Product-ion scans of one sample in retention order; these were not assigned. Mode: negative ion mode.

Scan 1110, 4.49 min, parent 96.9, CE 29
+++ (above 50% of base peak): m/z 96.6
+ (below 10%): m/z 52.6,69.0

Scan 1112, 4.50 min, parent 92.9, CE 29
+++ (above 50% of base peak): m/z 92.8
+ (below 10%): m/z 72.1,73.9

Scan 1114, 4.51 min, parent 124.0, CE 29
+++ (above 50% of base peak): m/z 61.7,79.8,123.8
++ (10-50%): m/z 59.8,79.1,90.8,104.8
+ (below 10%): m/z 78.3,80.7,107.7

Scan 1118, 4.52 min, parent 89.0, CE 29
+++ (above 50% of base peak): m/z 88.8
++ (10-50%): m/z 87.9

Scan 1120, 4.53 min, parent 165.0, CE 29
+++ (above 50% of base peak): m/z 132.9,136.9,146.8,148.9,165.0
++ (10-50%): m/z 73.7,74.8,92.8,100.9,120.8

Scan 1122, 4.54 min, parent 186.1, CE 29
+++ (above 50% of base peak): m/z 167.0
++ (10-50%): m/z 91.8,92.8,116.9,123.8,124.9,146.9,147.8,165.8,167.9

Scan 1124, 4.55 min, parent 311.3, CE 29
+++ (above 50% of base peak): m/z 267.2,293.2
++ (10-50%): m/z 268.2,292.6,294.2

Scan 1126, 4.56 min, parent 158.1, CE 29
+++ (above 50% of base peak): m/z 158.0
+ (below 10%): m/z 113.0

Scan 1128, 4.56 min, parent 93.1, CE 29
+++ (above 50% of base peak): m/z 92.7
+ (below 10%): m/z 62.0

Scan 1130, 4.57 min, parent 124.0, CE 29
+++ (above 50% of base peak): m/z 61.7,79.6,123.8
++ (10-50%): m/z 90.7,104.9
+ (below 10%): m/z 59.8,78.7,80.8,93.9,103.9

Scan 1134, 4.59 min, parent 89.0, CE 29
+++ (above 50% of base peak): m/z 88.8
+ (below 10%): m/z 58.9

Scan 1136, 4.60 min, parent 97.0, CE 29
+++ (above 50% of base peak): m/z 96.9
+ (below 10%): m/z 52.7

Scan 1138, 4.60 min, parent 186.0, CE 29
+++ (above 50% of base peak): m/z 166.9
++ (10-50%): m/z 91.8,92.7,121.8,123.9,146.0,146.9,147.9,166.0,167.9

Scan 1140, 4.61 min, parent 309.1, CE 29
+++ (above 50% of base peak): m/z 291.2
+ (below 10%): m/z 171.1

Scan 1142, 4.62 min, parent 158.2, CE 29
+++ (above 50% of base peak): m/z 158.1
+ (below 10%): m/z 112.9,129.0

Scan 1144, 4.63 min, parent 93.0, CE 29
+++ (above 50% of base peak): m/z 92.7
+ (below 10%): m/z 91.8

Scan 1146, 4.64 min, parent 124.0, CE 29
+++ (above 50% of base peak): m/z 61.7,79.6,123.8
++ (10-50%): m/z 90.7,104.8
+ (below 10%): m/z 59.7,80.9,91.9,103.9,105.9

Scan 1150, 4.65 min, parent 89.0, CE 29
+++ (above 50% of base peak): m/z 88.8
++ (10-50%): m/z 87.8

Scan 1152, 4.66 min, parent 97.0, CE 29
+++ (above 50% of base peak): m/z 96.7
+ (below 10%): m/z 52.7

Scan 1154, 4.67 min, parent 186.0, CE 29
+++ (above 50% of base peak): m/z 166.9
++ (10-50%): m/z 90.8,91.9,123.8,124.9,141.0,146.8,147.9,165.9,168.0

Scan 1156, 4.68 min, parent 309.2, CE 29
+++ (above 50% of base peak): m/z 291.2
++ (10-50%): m/z 211.2

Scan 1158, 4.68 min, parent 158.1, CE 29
+++ (above 50% of base peak): m/z 158.0
+ (below 10%): m/z 112.9,139.1

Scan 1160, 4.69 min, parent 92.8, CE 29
+++ (above 50% of base peak): m/z 92.7
+ (below 10%): m/z 74.0

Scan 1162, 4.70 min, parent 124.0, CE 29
+++ (above 50% of base peak): m/z 61.7,123.9
++ (10-50%): m/z 79.2,79.9
+ (below 10%): m/z 59.7,90.9,96.8,103.8,105.0,105.7

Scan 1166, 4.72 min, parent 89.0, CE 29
+++ (above 50% of base peak): m/z 88.8
++ (10-50%): m/z 87.9

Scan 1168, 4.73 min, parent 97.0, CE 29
+++ (above 50% of base peak): m/z 96.7
+ (below 10%): m/z 51.9,52.8

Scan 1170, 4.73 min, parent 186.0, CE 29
+++ (above 50% of base peak): m/z 140.9
++ (10-50%): m/z 147.0,148.0,165.9,166.9,168.0,186.1
+ (below 10%): m/z 91.8,92.8,123.8

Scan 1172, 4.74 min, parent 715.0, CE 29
+++ (above 50% of base peak): m/z 671.3
+ (below 10%): m/z 306.9,638.4

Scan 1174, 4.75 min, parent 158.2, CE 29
+++ (above 50% of base peak): m/z 158.1
+ (below 10%): m/z 113.0,128.9

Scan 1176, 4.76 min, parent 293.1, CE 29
+++ (above 50% of base peak): m/z 236.0
++ (10-50%): m/z 221.1

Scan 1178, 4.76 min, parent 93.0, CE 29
+++ (above 50% of base peak): m/z 92.9
++ (10-50%): m/z 92.0

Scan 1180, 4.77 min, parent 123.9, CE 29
+++ (above 50% of base peak): m/z 61.7,123.7
++ (10-50%): m/z 79.3,79.9,90.6
+ (below 10%): m/z 59.8,91.7,94.9,103.8,104.9

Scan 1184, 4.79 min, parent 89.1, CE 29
+++ (above 50% of base peak): m/z 88.8
++ (10-50%): m/z 87.8

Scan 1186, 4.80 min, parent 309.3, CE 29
+++ (above 50% of base peak): m/z 291.2
++ (10-50%): m/z 292.3
+ (below 10%): m/z 171.0,193.1,201.1,209.2,219.0,227.0,247.2,273.2

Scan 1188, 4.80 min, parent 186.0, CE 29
+++ (above 50% of base peak): m/z 167.0,167.9
++ (10-50%): m/z 91.8,92.9,121.9,124.0,125.0,147.0,148.0,166.0

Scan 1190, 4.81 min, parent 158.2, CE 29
+++ (above 50% of base peak): m/z 158.0
+ (below 10%): m/z 112.8,114.8,128.9,139.0

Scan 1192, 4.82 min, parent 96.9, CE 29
+++ (above 50% of base peak): m/z 96.7
+ (below 10%): m/z 52.6

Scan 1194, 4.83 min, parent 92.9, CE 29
+++ (above 50% of base peak): m/z 92.8
+ (below 10%): m/z 91.0

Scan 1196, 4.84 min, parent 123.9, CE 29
+++ (above 50% of base peak): m/z 61.7,79.6,123.8
++ (10-50%): m/z 90.8,104.8
+ (below 10%): m/z 59.7,78.0,80.9,103.9,109.0

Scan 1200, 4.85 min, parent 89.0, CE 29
+++ (above 50% of base peak): m/z 88.7
+ (below 10%): m/z 58.9,74.9

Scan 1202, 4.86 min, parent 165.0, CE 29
+++ (above 50% of base peak): m/z 136.8,149.0
++ (10-50%): m/z 92.8,101.0,102.0,120.8,132.9,136.1,147.0,165.0

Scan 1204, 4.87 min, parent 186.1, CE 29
+++ (above 50% of base peak): m/z 146.9,166.1,166.9,168.0
++ (10-50%): m/z 90.9,91.9,123.9,124.9,141.0,147.8

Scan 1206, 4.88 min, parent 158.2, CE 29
+++ (above 50% of base peak): m/z 158.1
+ (below 10%): m/z 112.9,114.1,114.9,128.9,139.0

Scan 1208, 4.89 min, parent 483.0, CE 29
+++ (above 50% of base peak): m/z 178.8
++ (10-50%): m/z 160.7
+ (below 10%): m/z 143.0,277.2,321.1,409.6,447.3,463.3,465.4

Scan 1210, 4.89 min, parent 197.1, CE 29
+++ (above 50% of base peak): m/z 179.0
++ (10-50%): m/z 153.0
+ (below 10%): m/z 180.0,180.9

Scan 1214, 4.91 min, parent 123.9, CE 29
+++ (above 50% of base peak): m/z 61.7,79.5,123.8
++ (10-50%): m/z 90.8,104.6
+ (below 10%): m/z 120.8

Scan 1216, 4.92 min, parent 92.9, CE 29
+++ (above 50% of base peak): m/z 92.8
+ (below 10%): m/z 71.9,72.9

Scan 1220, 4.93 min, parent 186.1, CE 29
+++ (above 50% of base peak): m/z 167.0
++ (10-50%): m/z 90.8,91.8,92.8,123.9,140.9,146.9,147.9,165.9,168.0

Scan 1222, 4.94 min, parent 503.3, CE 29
+++ (above 50% of base peak): m/z 359.3
++ (10-50%): m/z 341.4,360.3,485.3
+ (below 10%): m/z 160.8,178.9,197.1,385.4,467.3,486.3

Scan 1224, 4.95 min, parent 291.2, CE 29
+++ (above 50% of base peak): m/z 160.9
++ (10-50%): m/z 100.8,112.9,158.8
+ (below 10%): m/z 96.8,98.7,124.7,128.8,142.8,247.4

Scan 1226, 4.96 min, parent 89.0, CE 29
+++ (above 50% of base peak): m/z 88.8
++ (10-50%): m/z 87.9

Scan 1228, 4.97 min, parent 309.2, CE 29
+++ (above 50% of base peak): m/z 291.2
++ (10-50%): m/z 171.0,247.1,292.1
+ (below 10%): m/z 155.0,193.0,201.0,248.3,265.4,273.1

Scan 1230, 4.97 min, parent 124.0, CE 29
+++ (above 50% of base peak): m/z 123.8
++ (10-50%): m/z 61.7,79.5,90.7
+ (below 10%): m/z 67.9,80.8,96.9,103.8,108.9,121.0

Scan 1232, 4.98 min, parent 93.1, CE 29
+++ (above 50% of base peak): m/z 92.8
+ (below 10%): m/z 73.9

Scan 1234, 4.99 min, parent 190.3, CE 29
+++ (above 50% of base peak): m/z 190.2
++ (10-50%): m/z 189.3

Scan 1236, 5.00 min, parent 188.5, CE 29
+++ (above 50% of base peak): m/z 169.1
++ (10-50%): m/z 125.0,126.1,141.0,143.9,150.1,158.9,162.9

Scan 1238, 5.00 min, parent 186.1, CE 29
+++ (above 50% of base peak): m/z 167.0,167.9
++ (10-50%): m/z 91.8,92.8,123.9,125.0,141.0,147.0,147.9,165.9

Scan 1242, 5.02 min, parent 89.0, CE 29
+++ (above 50% of base peak): m/z 88.7
++ (10-50%): m/z 87.9

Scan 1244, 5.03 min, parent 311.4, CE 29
+++ (above 50% of base peak): m/z 171.0,292.3,293.2
++ (10-50%): m/z 201.1,275.1,294.3
+ (below 10%): m/z 172.0,184.9,213.1,276.1

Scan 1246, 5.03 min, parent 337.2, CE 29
+++ (above 50% of base peak): m/z 141.0
++ (10-50%): m/z 123.0,125.0,195.0,319.4
+ (below 10%): m/z 105.0,111.0,136.9,217.1,318.7

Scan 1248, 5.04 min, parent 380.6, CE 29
+++ (above 50% of base peak): m/z 363.3
++ (10-50%): m/z 217.0,235.1,295.2,307.1,309.2,337.4,362.6
+ (below 10%): m/z 311.1,345.1

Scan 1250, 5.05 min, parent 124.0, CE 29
+++ (above 50% of base peak): m/z 123.9
++ (10-50%): m/z 61.8,79.2,79.8,90.8,104.7
+ (below 10%): m/z 59.7,94.9,96.0,96.8

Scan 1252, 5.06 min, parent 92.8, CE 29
+++ (above 50% of base peak): m/z 92.8
+ (below 10%): m/z 72.9,73.9

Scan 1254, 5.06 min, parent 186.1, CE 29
+++ (above 50% of base peak): m/z 166.9,168.0
++ (10-50%): m/z 90.9,91.8,92.9,123.8,125.0,146.9,147.9,165.9

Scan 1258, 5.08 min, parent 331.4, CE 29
+++ (above 50% of base peak): m/z 313.3
++ (10-50%): m/z 314.3,331.2
+ (below 10%): m/z 287.2

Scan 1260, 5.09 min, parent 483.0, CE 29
+++ (above 50% of base peak): m/z 178.9
++ (10-50%): m/z 160.9
+ (below 10%): m/z 142.9,187.2,311.2,313.4,321.3,447.5,464.6,465.5

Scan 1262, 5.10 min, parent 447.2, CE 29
+++ (above 50% of base peak): m/z 447.2
++ (10-50%): m/z 347.1,417.2
+ (below 10%): m/z 148.8,158.7,179.0,240.8,314.3,418.1,432.3

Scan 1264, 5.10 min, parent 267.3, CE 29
+++ (above 50% of base peak): m/z 223.1,249.2
++ (10-50%): m/z 126.9,143.1,204.9,224.1,250.2
+ (below 10%): m/z 141.0,248.3,252.2

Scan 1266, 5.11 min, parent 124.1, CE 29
+++ (above 50% of base peak): m/z 61.7,123.8
++ (10-50%): m/z 59.9,79.8,90.8
+ (below 10%): m/z 79.2,96.9,105.0,107.9,120.9

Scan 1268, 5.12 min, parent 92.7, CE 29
+++ (above 50% of base peak): m/z 92.7
+ (below 10%): m/z 60.9,74.1

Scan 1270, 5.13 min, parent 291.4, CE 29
+++ (above 50% of base peak): m/z 184.9,273.1
++ (10-50%): m/z 171.0,186.0,197.1,247.1,274.1
+ (below 10%): m/z 124.9,209.2,289.2

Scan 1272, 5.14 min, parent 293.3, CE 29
+++ (above 50% of base peak): m/z 275.1
++ (10-50%): m/z 171.0
+ (below 10%): m/z 172.0,185.0,186.1,197.1,231.2,236.2,249.2,276.1

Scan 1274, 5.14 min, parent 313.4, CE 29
+++ (above 50% of base peak): m/z 295.3
++ (10-50%): m/z 171.0,201.0,269.1,277.3,293.2,296.4
+ (below 10%): m/z 251.2,270.2,294.2

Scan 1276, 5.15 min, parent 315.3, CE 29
+++ (above 50% of base peak): m/z 297.2
++ (10-50%): m/z 170.9,295.2,296.3,298.2,313.2
+ (below 10%): m/z 271.2,278.2,279.2,311.3

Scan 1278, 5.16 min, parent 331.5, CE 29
+++ (above 50% of base peak): m/z 313.2
++ (10-50%): m/z 314.2,331.3

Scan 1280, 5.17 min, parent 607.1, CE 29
+++ (above 50% of base peak): m/z 523.1,537.1
++ (10-50%): m/z 519.1,547.0,565.0
+ (below 10%): m/z 435.0,453.1,463.2,477.0,505.0

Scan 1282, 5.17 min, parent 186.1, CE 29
+++ (above 50% of base peak): m/z 166.9
++ (10-50%): m/z 91.9,92.9,115.9,123.8,124.8,146.9,147.8,165.9,167.8

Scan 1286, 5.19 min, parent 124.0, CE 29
+++ (above 50% of base peak): m/z 123.8
++ (10-50%): m/z 61.7,79.7,90.9
+ (below 10%): m/z 59.8,80.6,91.9,104.9,105.9,107.9

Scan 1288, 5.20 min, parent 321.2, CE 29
+++ (above 50% of base peak): m/z 303.2
++ (10-50%): m/z 277.2
+ (below 10%): m/z 96.9,136.9,149.0,165.0,207.2,245.1,263.2,285.3

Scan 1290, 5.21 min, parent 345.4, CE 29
+++ (above 50% of base peak): m/z 313.2
++ (10-50%): m/z 314.2,331.3
+ (below 10%): m/z 301.2,316.1,327.3,332.4

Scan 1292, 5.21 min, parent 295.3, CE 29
+++ (above 50% of base peak): m/z 171.0,277.2
++ (10-50%): m/z 278.2
+ (below 10%): m/z 172.0,179.0,185.0,186.1,195.0,251.3,295.2

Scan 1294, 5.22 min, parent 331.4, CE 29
+++ (above 50% of base peak): m/z 313.2
++ (10-50%): m/z 314.2,331.3
+ (below 10%): m/z 299.3,300.2

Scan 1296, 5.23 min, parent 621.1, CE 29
+++ (above 50% of base peak): m/z 537.1
++ (10-50%): m/z 551.1,560.9,579.1
+ (below 10%): m/z 364.5,453.3,477.1,495.2,519.0,533.1

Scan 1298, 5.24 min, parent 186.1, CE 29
+++ (above 50% of base peak): m/z 166.9,168.0
++ (10-50%): m/z 91.8,92.9,124.0,124.9,146.9,147.9,149.0,165.8

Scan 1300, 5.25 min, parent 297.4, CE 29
+++ (above 50% of base peak): m/z 279.2
++ (10-50%): m/z 169.0,280.2
+ (below 10%): m/z 170.1,183.1,199.0,251.2,252.2,253.2,295.3

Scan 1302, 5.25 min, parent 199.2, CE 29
+++ (above 50% of base peak): m/z 199.1
+ (below 10%): m/z 180.9

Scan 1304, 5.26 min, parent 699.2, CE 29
+++ (above 50% of base peak): m/z 655.3

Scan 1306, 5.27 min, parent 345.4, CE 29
+++ (above 50% of base peak): m/z 313.4
++ (10-50%): m/z 314.3,331.4
+ (below 10%): m/z 327.4,332.4

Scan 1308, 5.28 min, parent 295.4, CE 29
+++ (above 50% of base peak): m/z 154.9,251.1,277.2
++ (10-50%): m/z 124.9,138.9,141.0,151.0,185.0,252.2
+ (below 10%): m/z 278.2

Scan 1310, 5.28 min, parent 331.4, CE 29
+++ (above 50% of base peak): m/z 313.4
++ (10-50%): m/z 314.4,331.3

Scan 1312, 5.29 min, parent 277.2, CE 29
+++ (above 50% of base peak): m/z 233.1
++ (10-50%): m/z 234.2
+ (below 10%): m/z 191.0,192.1,206.0

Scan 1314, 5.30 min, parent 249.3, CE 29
+++ (above 50% of base peak): m/z 205.1
++ (10-50%): m/z 206.0,231.1,247.1
+ (below 10%): m/z 136.8,151.0,229.2,232.2,235.1,249.2

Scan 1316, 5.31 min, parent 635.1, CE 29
+++ (above 50% of base peak): m/z 551.1
+ (below 10%): m/z 449.2,467.2,491.2,509.3,533.0,574.9,593.1

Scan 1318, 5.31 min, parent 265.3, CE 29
+++ (above 50% of base peak): m/z 96.7
+ (below 10%): m/z 97.7,220.3,221.0,222.1,247.2,265.1

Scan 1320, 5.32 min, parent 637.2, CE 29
+++ (above 50% of base peak): m/z 551.1,552.1
++ (10-50%): m/z 533.0,593.1
+ (below 10%): m/z 449.1,491.1,534.0,575.0,576.1,594.0

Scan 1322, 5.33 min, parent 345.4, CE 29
+++ (above 50% of base peak): m/z 313.4
++ (10-50%): m/z 314.4,331.4
+ (below 10%): m/z 327.4,332.4

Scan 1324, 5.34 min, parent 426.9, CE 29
+++ (above 50% of base peak): m/z 213.2

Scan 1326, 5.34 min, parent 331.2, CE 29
+++ (above 50% of base peak): m/z 313.4
++ (10-50%): m/z 314.3,331.3

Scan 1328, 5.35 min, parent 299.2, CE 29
+++ (above 50% of base peak): m/z 280.3,281.3
++ (10-50%): m/z 156.9,170.9,172.1,253.2,254.3,281.9,299.3
+ (below 10%): m/z 297.4

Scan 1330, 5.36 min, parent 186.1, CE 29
+++ (above 50% of base peak): m/z 147.0,166.9,167.9
++ (10-50%): m/z 91.8,92.8,122.8,123.8,124.9,147.9,165.8

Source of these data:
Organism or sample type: Nicotiana tabacum
Preparation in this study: Lyophilized leaf (6 mg) extracted in methanol with recovery standards on a MicroLab STAR system; split for LC and GC. LC-MS on Thermo LTQ in positive and negative ion modes.
Sample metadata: method: LC-MS negative ion mode, Thermo LTQ; material: leaf; strain: White Burley
Title: M-CMV infected Nicotiana tabacum
